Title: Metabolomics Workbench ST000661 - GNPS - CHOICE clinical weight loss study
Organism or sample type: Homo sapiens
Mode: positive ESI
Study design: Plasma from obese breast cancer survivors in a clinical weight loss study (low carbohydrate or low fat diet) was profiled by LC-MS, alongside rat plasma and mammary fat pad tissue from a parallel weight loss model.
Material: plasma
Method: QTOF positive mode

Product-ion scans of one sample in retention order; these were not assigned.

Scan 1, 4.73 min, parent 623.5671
223.0516 19
224.0551 16
280.1179 15
336.1811 12
454.1266 22
455.1281 26
510.1893 54
511.1917 100
566.2513 19
567.2542 75

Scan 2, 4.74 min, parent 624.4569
223.0523 15
224.0551 15
337.1820 14
455.1294 27
456.1335 24
510.1885 15
511.1908 69
512.1934 100
567.2535 27
568.2573 91

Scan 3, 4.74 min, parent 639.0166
223.0522 7
279.1158 6
335.1774 6
453.1224 10
509.1857 33
510.1905 4
565.2483 25
566.2511 4
621.3105 100
622.3168 22

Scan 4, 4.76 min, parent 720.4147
100.1124 9
184.0722 9
279.0126 2
367.0912 2
368.1021 2
509.1874 2
621.2951 3
621.3177 3
660.2552 5
720.4161 100

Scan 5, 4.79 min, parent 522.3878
184.0665 2
207.0342 4
341.0247 18
350.3783 49
368.3883 30
429.0914 6
445.1314 46
479.3569 6
504.3789 17
522.3914 100

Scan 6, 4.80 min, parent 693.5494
125.0009 2
184.0730 32
185.0756 3
186.0775 2
509.1824 4
510.4933 2
565.2430 4
621.3059 6
633.1681 2
693.5457 100

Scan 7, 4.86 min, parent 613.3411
116.9679 11
195.0357 100
613.3362 14

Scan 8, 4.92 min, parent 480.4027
174.1473 15
223.0639 18
277.2193 9
403.3447 5
403.3529 10
419.9601 19
439.3505 5
445.3690 69
463.3759 38
480.4016 100

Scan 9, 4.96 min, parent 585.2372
195.0340 30
196.0390 39
197.0387 16
197.0555 13
253.1123 19
348.9610 13
372.0678 22
391.0709 51
524.9785 100
585.2374 20

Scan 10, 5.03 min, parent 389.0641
116.9688 38
134.9781 5
195.0366 100
371.0571 16
389.0666 5

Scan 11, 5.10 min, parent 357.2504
86.0997 4
118.9226 24
152.8863 12
162.9440 22
236.2356 16
264.2682 8
348.2429 63
357.2528 100

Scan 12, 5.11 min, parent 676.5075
184.0738 100
185.0766 20

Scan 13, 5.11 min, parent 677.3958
124.9999 8
184.0730 100
185.0764 27
186.0769 10

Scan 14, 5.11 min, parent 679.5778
59.0643 13
184.0736 100
185.0767 59
186.0764 58
187.0809 11
661.5409 17

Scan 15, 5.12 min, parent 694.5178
280.2670 2
346.0093 2
448.7816 2
474.4659 11
492.4771 9
579.5341 7
624.4033 2
654.4130 4
664.9776 7
694.5182 100

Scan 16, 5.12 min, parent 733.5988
184.0731 40
675.5422 100
733.5958 19

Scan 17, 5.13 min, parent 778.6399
104.1082 7
184.0728 43
444.2178 3
694.5142 3
697.5252 6
778.6398 100

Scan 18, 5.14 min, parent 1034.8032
514.4609 7
638.4470 19
697.5222 100
1034.7928 80

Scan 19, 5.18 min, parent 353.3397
69.0728 39
146.8729 20
148.8890 23
232.9834 100
250.9914 8
285.2825 9
293.0034 81
294.0051 6
311.0142 6
353.3429 78

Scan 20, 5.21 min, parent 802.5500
184.0731 53
619.4623 10
743.4529 14
784.5846 100

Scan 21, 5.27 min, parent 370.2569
118.9212 17
162.9456 43
184.0762 6
222.0161 21
242.1548 10
262.2525 15
361.2564 24
370.2603 100

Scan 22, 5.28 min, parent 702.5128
184.0737 100
185.0764 18

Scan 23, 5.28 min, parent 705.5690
184.0736 65
185.0762 19
186.0780 16
187.0802 3
632.3285 4
687.5681 5
705.5700 100

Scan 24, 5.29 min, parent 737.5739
184.0737 42
540.4772 33
540.5206 3
664.4717 20
679.5038 8
735.2334 3
737.5809 100

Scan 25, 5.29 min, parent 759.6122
184.0737 38
701.5585 100
759.6096 15

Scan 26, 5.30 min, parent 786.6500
86.0988 8
184.0718 16
198.0834 1
198.1024 1
677.4976 2
715.5905 1
727.4379 2
728.5243 8
778.5450 1
786.6469 100

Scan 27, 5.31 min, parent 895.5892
184.0733 24
701.5605 100
895.5906 14

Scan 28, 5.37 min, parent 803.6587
184.0730 41
185.0778 2
743.4618 2
744.4578 3
786.5018 6
803.6640 100

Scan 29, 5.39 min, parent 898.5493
184.0731 12
704.5221 100
898.5517 32

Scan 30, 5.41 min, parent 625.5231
67.0551 1
91.0557 4
116.9680 5
195.0369 25
195.0724 2
195.0813 3
265.2567 1
269.2310 9
339.2896 17
625.5150 100
